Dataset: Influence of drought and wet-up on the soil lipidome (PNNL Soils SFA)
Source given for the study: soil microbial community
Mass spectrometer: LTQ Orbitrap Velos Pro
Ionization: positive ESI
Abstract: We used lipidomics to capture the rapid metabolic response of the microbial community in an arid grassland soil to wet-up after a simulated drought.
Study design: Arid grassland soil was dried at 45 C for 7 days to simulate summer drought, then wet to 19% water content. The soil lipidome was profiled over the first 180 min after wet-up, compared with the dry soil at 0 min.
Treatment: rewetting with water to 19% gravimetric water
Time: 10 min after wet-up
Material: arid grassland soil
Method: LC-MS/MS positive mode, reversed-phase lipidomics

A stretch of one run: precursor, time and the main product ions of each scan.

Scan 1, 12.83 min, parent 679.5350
<peaks>
245.1757,112
358.2896,79
435.4053,76
548.5054,140
566.4830,999
661.6068,132
</peaks>

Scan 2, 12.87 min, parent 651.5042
<peaks>
203.0911,77
316.2319,83
449.4265,256
520.4625,156
538.4282,999
633.5254,106
</peaks>

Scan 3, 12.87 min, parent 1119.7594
<peaks>
571.4909,999
1083.9089,48
1101.8915,243
</peaks>

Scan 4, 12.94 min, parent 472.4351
<peaks>
227.1624,999
453.4503,169
454.4138,109
</peaks>

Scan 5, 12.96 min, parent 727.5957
<peaks>
250.1593,45
372.3876,999
373.3568,298
374.3845,76
578.5267,222
579.5532,100
606.5899,75
628.6264,50
646.7058,281
678.6800,49
681.6754,42
690.6669,62
691.6957,113
695.6503,50
708.7347,404
709.6882,761
710.6559,43
</peaks>

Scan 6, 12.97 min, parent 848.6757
<peaks>
790.6387,46
812.7206,145
816.5972,42
830.6102,999
831.6202,107
</peaks>

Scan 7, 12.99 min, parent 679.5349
<peaks>
245.1493,135
358.2759,85
435.3757,74
548.4995,129
566.4978,999
661.6110,107
</peaks>

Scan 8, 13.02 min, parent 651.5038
<peaks>
203.0371,68
316.1736,76
449.3465,247
520.4398,129
538.3754,999
583.3558,86
633.5337,140
</peaks>

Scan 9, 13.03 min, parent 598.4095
<peaks>
343.3168,45
393.3610,97
411.2847,138
461.3648,128
479.4580,96
495.4232,46
513.3690,411
562.5862,89
563.4620,53
579.5511,199
580.5902,999
581.4869,455
</peaks>

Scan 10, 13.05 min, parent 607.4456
<peaks>
352.2719,86
353.2831,55
481.4498,49
549.4034,999
571.5607,51
588.5323,388
589.5151,880
</peaks>

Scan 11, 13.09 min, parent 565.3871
<peaks>
95.0850,280
107.0851,265
109.1009,394
121.1008,231
123.1167,239
133.1009,224
135.1167,455
147.1174,197
149.1323,215
203.1798,192
221.0805,454
235.0950,261
289.1432,719
291.1586,696
293.1381,999
301.1428,243
307.1536,842
339.1953,286
343.1909,278
345.2042,263
355.1898,454
357.2053,671
361.2004,469
373.2003,787
411.2522,262
423.2520,512
425.2673,469
441.2629,748
479.3184,229
481.3296,227
493.3346,218
497.3267,459
509.3257,894
533.2798,261
547.3736,339
565.3812,933
</peaks>

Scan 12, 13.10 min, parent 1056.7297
<peaks>
592.4928,52
625.4850,47
643.4577,441
661.4477,999
891.7300,59
1038.8156,313
</peaks>

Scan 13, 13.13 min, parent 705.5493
<peaks>
245.1419,121
358.3030,78
461.4386,89
574.5546,148
592.5338,999
686.6805,74
687.6100,258
</peaks>

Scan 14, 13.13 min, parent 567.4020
<peaks>
95.0849,349
97.1003,159
109.1008,374
111.1168,136
121.1008,140
123.1163,196
133.1010,128
135.1167,312
137.1327,132
147.1169,163
149.1325,141
165.0907,153
203.1067,154
203.1788,143
221.0803,181
223.0964,371
239.0909,871
273.1497,157
275.1270,173
277.1440,177
285.1478,186
289.1422,254
291.1235,140
291.1590,309
293.1363,256
295.1539,558
307.1525,308
341.2105,228
345.2057,173
357.2051,999
359.2210,248
375.2143,580
499.2935,141
521.4003,189
549.3878,208
567.3960,963
</peaks>

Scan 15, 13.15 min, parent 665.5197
<peaks>
217.1135,84
330.2271,70
449.4043,83
548.4705,132
566.4507,999
647.5920,115
</peaks>

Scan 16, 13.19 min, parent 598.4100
<peaks>
332.3082,169
343.1375,69
393.2375,138
411.1997,204
417.4052,44
443.3282,64
461.3265,179
479.3445,168
495.4275,45
512.3629,41
513.3520,320
553.5576,59
562.6636,61
563.5693,71
579.7781,187
580.6332,908
581.5331,999
</peaks>

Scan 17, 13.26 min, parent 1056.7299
<peaks>
592.4502,47
625.5023,43
643.4525,350
647.6052,52
661.4584,999
679.4921,41
891.8254,53
1038.8885,504
</peaks>

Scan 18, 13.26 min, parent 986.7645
<peaks>
902.9238,999
903.8937,592
968.2130,137
968.9135,247
969.8023,88
</peaks>

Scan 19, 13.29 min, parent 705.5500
<peaks>
245.1346,142
358.2928,91
461.3901,93
574.4616,148
592.4514,999
686.6620,47
687.6181,205
</peaks>

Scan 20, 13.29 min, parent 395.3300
<peaks>
95.0851,26
97.1007,17
107.0852,17
109.1009,25
111.1165,15
121.1008,14
123.1165,21
125.1321,18
131.0854,13
133.1008,35
135.1168,14
145.1009,56
147.1166,53
149.1322,15
159.1164,65
161.1322,23
173.1320,28
185.1321,16
187.1478,13
199.1477,24
213.1633,28
241.1944,16
247.2419,14
251.1788,26
253.1945,22
255.2100,19
269.1897,33
269.2256,39
283.2414,15
293.2255,52
307.2413,29
311.2362,103
325.2514,23
335.2724,16
377.3194,169
395.3332,999
</peaks>

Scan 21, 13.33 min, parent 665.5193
<peaks>
217.1298,136
330.2584,127
384.3873,118
401.3654,191
449.4172,160
534.5126,161
548.3896,60
552.4484,999
565.8818,43
566.5099,346
580.5609,160
597.4548,61
607.5841,40
609.5429,78
629.5673,77
637.4973,72
646.7780,204
647.6085,698
</peaks>

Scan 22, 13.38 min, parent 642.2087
<peaks>
221.0821,44
223.0634,123
237.0788,486
266.9990,122
281.0498,229
283.2672,48
285.0104,109
299.0612,91
341.0177,200
355.0693,999
359.0275,75
400.9854,54
429.0888,70
</peaks>

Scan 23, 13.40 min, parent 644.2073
<peaks>
223.0626,70
224.9843,44
355.0364,162
356.0550,111
357.0354,245
371.1066,197
372.1433,110
373.1664,330
445.1483,97
446.1558,75
447.0950,214
579.2586,77
593.5947,59
595.0501,999
609.0829,171
625.4930,245
626.5119,250
</peaks>

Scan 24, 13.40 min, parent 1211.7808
<peaks>
536.3160,108
676.5966,95
713.4780,259
823.6326,266
826.5830,381
936.6856,641
1083.8358,999
1193.9178,169
</peaks>

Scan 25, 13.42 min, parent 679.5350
<peaks>
231.1232,110
344.2511,89
449.4155,93
562.4911,141
580.4397,999
651.5554,45
661.5916,55
</peaks>

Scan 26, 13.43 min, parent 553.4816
<peaks>
443.4552,99
461.4655,545
485.3400,70
534.6774,57
535.5115,999
536.4790,313
</peaks>

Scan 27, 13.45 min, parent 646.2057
<peaks>
223.1328,53
223.9594,64
225.0359,89
355.1382,46
356.1087,50
357.0732,287
358.0581,100
359.1452,187
364.2993,52
371.1763,78
372.0477,116
373.0469,347
374.1380,122
375.1477,172
381.4244,73
382.3659,51
447.0703,166
448.0393,67
449.1083,169
562.4448,42
581.1661,109
595.0820,46
596.5792,398
597.2108,999
600.6105,67
603.6502,78
610.2122,185
611.2291,248
627.6326,442
628.5397,770
629.5129,53
</peaks>

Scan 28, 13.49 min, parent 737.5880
<peaks>
669.4747,42
679.5946,209
691.6044,45
700.6368,43
701.6710,123
718.6667,349
719.6201,999
720.6988,85
</peaks>

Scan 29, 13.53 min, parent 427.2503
<peaks>
164.9870,92
179.0062,597
194.9626,131
223.1443,70
247.0308,824
261.0710,909
263.0357,183
265.0888,60
271.2824,52
277.1514,104
279.0659,141
329.1630,999
343.2813,75
345.0995,155
347.1458,120
371.2539,90
391.3501,60
409.3803,481
411.2273,44
</peaks>

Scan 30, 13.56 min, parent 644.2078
<peaks>
223.0515,61
355.1655,200
356.1630,95
357.1130,221
371.0755,199
372.1362,117
373.0609,328
445.1784,68
446.2068,76
447.1485,224
564.6068,89
579.2479,89
595.1113,999
608.6732,67
609.4042,130
625.5460,461
626.5502,428
</peaks>
